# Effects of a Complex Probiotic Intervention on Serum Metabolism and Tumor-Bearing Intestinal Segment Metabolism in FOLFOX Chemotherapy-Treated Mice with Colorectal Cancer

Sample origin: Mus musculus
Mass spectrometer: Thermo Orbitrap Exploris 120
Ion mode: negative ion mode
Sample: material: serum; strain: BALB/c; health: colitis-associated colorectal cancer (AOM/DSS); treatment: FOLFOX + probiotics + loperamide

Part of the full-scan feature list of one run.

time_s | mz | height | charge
102 | 215.032 | 1.4e6 | -
102 | 283.190 | 1.2e6 | -
102 | 82.282 | 9.7e5 | -
102 | 883.618 | 9.1e5 | 1
102 | 136.891 | 9.0e5 | -
102 | 823.523 | 8.7e5 | -
102 | 617.271 | 8.6e5 | -
102 | 191.019 | 8.3e5 | -
102 | 228.042 | 8.2e5 | -
102 | 749.533 | 7.7e5 | -
102 | 122.975 | 6.8e5 | -
102 | 75.008 | 6.7e5 | -
102 | 99.008 | 6.5e5 | -
102 | 394.102 | 6.1e5 | -
102 | 227.043 | 5.9e5 | -
102 | 228.008 | 5.1e5 | -
102 | 825.519 | 4.9e5 | -
102 | 332.076 | 4.8e5 | -
102 | 843.656 | 4.4e5 | -
102 | 296.099 | 4.2e5 | -
102 | 165.019 | 4.2e5 | -
102 | 147.066 | 4.1e5 | -
102 | 135.894 | 4.1e5 | -
102 | 283.067 | 4.1e5 | -
102 | 230.024 | 3.8e5 | -
102 | 119.946 | 3.7e5 | -
102 | 74.024 | 3.7e5 | -
102 | 198.017 | 3.4e5 | -
102 | 226.056 | 3.4e5 | -
102 | 875.666 | 3.2e5 | -
102 | 240.035 | 2.8e5 | -
102 | 200.032 | 2.7e5 | -
102 | 236.104 | 2.7e5 | -
102 | 157.061 | 2.6e5 | -
102 | 257.067 | 2.5e5 | -
102 | 852.536 | 2.5e5 | -
102 | 154.036 | 2.3e5 | -
102 | 271.154 | 2.1e5 | -
102 | 211.001 | 2.1e5 | -
102 | 215.002 | 1.8e5 | -
102 | 298.069 | 1.5e6 | 1
102 | 226.011 | 1.4e6 | -
102 | 293.175 | 1.1e6 | 1
102 | 185.021 | 8.6e5 | -
102 | 112.985 | 8.5e5 | -
102 | 129.055 | 7.2e5 | -
102 | 815.626 | 5.4e5 | -
102 | 469.099 | 4.8e5 | -
102 | 822.511 | 4.5e5 | -
102 | 817.641 | 3.9e5 | -
102 | 170.082 | 3.9e5 | -
102 | 329.151 | 3.0e5 | -
102 | 90.027 | 2.9e5 | -
102 | 192.958 | 2.8e5 | -
102 | 820.496 | 2.4e5 | -
102 | 205.028 | 2.3e5 | -
102 | 116.972 | 2.3e5 | -
102 | 223.996 | 2.2e5 | -
102 | 121.029 | 2.1e5 | -
103 | 871.687 | 1.8e6 | 1
103 | 87.008 | 1.6e6 | -
103 | 285.206 | 1.4e6 | 1
103 | 163.060 | 1.3e6 | -
103 | 869.670 | 7.5e5 | 1
103 | 84.951 | 7.2e5 | -
103 | 785.577 | 6.2e5 | 1
103 | 923.593 | 4.7e5 | -
103 | 803.627 | 4.5e5 | -
103 | 283.986 | 4.3e5 | -
103 | 838.483 | 4.0e5 | -
103 | 773.578 | 2.9e5 | -
103 | 901.543 | 2.8e5 | -
103 | 267.108 | 2.4e5 | -
103 | 163.039 | 2.4e5 | -
103 | 195.032 | 2.2e5 | -
103 | 801.609 | 2.2e5 | -
103 | 82.393 | 2.0e5 | -
103 | 336.176 | 1.8e5 | -
104 | 805.604 | 1.9e6 | 1
104 | 256.235 | 1.5e6 | -
104 | 594.378 | 1.1e6 | 2
104 | 819.538 | 1.0e6 | -
104 | 593.370 | 7.3e5 | 2
104 | 81.725 | 6.7e5 | -
104 | 87.735 | 5.1e5 | -
104 | 345.169 | 3.6e5 | -
104 | 686.530 | 3.6e5 | -
104 | 816.574 | 3.6e5 | -
104 | 538.292 | 3.3e5 | -
104 | 819.492 | 2.8e5 | -
104 | 297.242 | 2.5e5 | -
104 | 859.602 | 2.4e5 | -
104 | 87.846 | 2.3e5 | -
104 | 275.103 | 2.1e5 | -
104 | 88.004 | 1.9e5 | -
104 | 775.594 | 2.1e6 | 1
104 | 116.928 | 8.5e5 | -
104 | 87.045 | 6.4e5 | -
104 | 179.988 | 4.2e5 | -
104 | 821.537 | 4.2e5 | -
104 | 82.172 | 3.6e5 | -
104 | 415.159 | 3.0e5 | -
104 | 80.391 | 2.8e5 | -
104 | 269.248 | 2.5e5 | -
104 | 335.100 | 2.2e5 | -
104 | 133.050 | 2.0e5 | -
104 | 277.216 | 1.9e5 | -
104 | 237.061 | 1.9e5 | -
104 | 76.394 | 1.3e5 | -
104 | 197.092 | 1.2e5 | -
104 | 1163.746 | 1.2e5 | -
105 | 577.299 | 1.7e6 | -
105 | 180.033 | 1.4e6 | -
105 | 182.075 | 1.2e6 | -
105 | 219.058 | 9.6e5 | -
105 | 131.034 | 9.3e5 | -
105 | 580.863 | 8.8e5 | 1
105 | 605.297 | 8.5e5 | -
105 | 84.843 | 6.8e5 | -
105 | 214.027 | 5.4e5 | -
105 | 744.562 | 5.3e5 | 1
105 | 859.555 | 5.2e5 | 1
105 | 835.511 | 4.6e5 | 1
105 | 221.055 | 3.4e5 | -
105 | 924.599 | 2.7e5 | -
105 | 190.396 | 2.0e5 | -
105 | 311.167 | 1.8e5 | -
106 | 176.038 | 1.5e6 | -
106 | 843.580 | 1.5e6 | 1
106 | 188.092 | 1.3e6 | -
106 | 73.029 | 6.2e5 | -
106 | 139.092 | 5.3e5 | -
106 | 84.396 | 5.2e5 | -
106 | 181.086 | 4.0e5 | -
106 | 88.040 | 1.6e5 | -
106 | 317.159 | 6.5e5 | -
106 | 685.523 | 6.0e5 | -
106 | 113.024 | 4.1e5 | -
106 | 130.087 | 3.8e5 | -
106 | 189.058 | 3.5e5 | -
106 | 608.390 | 3.4e5 | -
106 | 83.063 | 3.3e5 | -
106 | 520.375 | 2.9e5 | -
106 | 783.561 | 2.1e5 | -
106 | 221.154 | 1.9e5 | -
106 | 145.014 | 1.8e5 | -
107 | 750.538 | 9.3e5 | -
107 | 531.315 | 5.4e5 | -
107 | 393.263 | 5.1e5 | -
107 | 699.541 | 4.6e5 | -
107 | 265.118 | 4.2e5 | -
107 | 334.160 | 2.2e5 | -
107 | 593.271 | 2.1e5 | -
107 | 187.097 | 2.0e5 | -
107 | 83.174 | 1.4e5 | -
108 | 709.503 | 1.9e6 | 1
108 | 629.319 | 1.7e6 | -
108 | 177.040 | 4.9e5 | -
108 | 673.524 | 3.8e5 | 1
108 | 801.571 | 3.5e5 | -
108 | 154.947 | 3.2e5 | -
108 | 630.484 | 3.2e5 | -
108 | 298.183 | 3.0e5 | -
108 | 159.029 | 2.8e5 | -
108 | 975.569 | 2.5e5 | -
108 | 518.359 | 2.4e5 | -
108 | 605.321 | 1.6e6 | 1
108 | 566.323 | 1.5e6 | 1
108 | 588.438 | 1.4e6 | 1
108 | 542.323 | 1.2e6 | -
108 | 137.058 | 1.2e6 | -
108 | 76.970 | 9.1e5 | -
108 | 1101.655 | 8.6e5 | 1
108 | 521.360 | 8.5e5 | -
108 | 119.016 | 8.3e5 | -
108 | 529.299 | 8.2e5 | -
108 | 139.037 | 7.5e5 | -
108 | 1125.654 | 6.5e5 | -
108 | 193.050 | 4.8e5 | -
108 | 644.354 | 4.6e5 | -
108 | 307.094 | 4.6e5 | -
108 | 600.365 | 4.6e5 | -
108 | 726.577 | 4.2e5 | 1
108 | 95.980 | 3.4e5 | -
108 | 574.313 | 3.1e5 | -
108 | 536.387 | 3.0e5 | -
108 | 1127.658 | 3.0e5 | -
108 | 818.588 | 2.8e5 | -
108 | 96.977 | 2.6e5 | -
108 | 796.368 | 2.3e5 | -
108 | 860.648 | 2.2e5 | -
108 | 114.993 | 1.9e5 | -
108 | 227.201 | 1.7e5 | -
108 | 283.273 | 1.4e5 | -
109 | 624.387 | 2.0e6 | 1
109 | 492.344 | 1.8e6 | 1
109 | 463.282 | 1.5e6 | 1
109 | 666.469 | 1.4e6 | 1
109 | 459.250 | 1.0e6 | 1
109 | 642.427 | 1.0e6 | 1
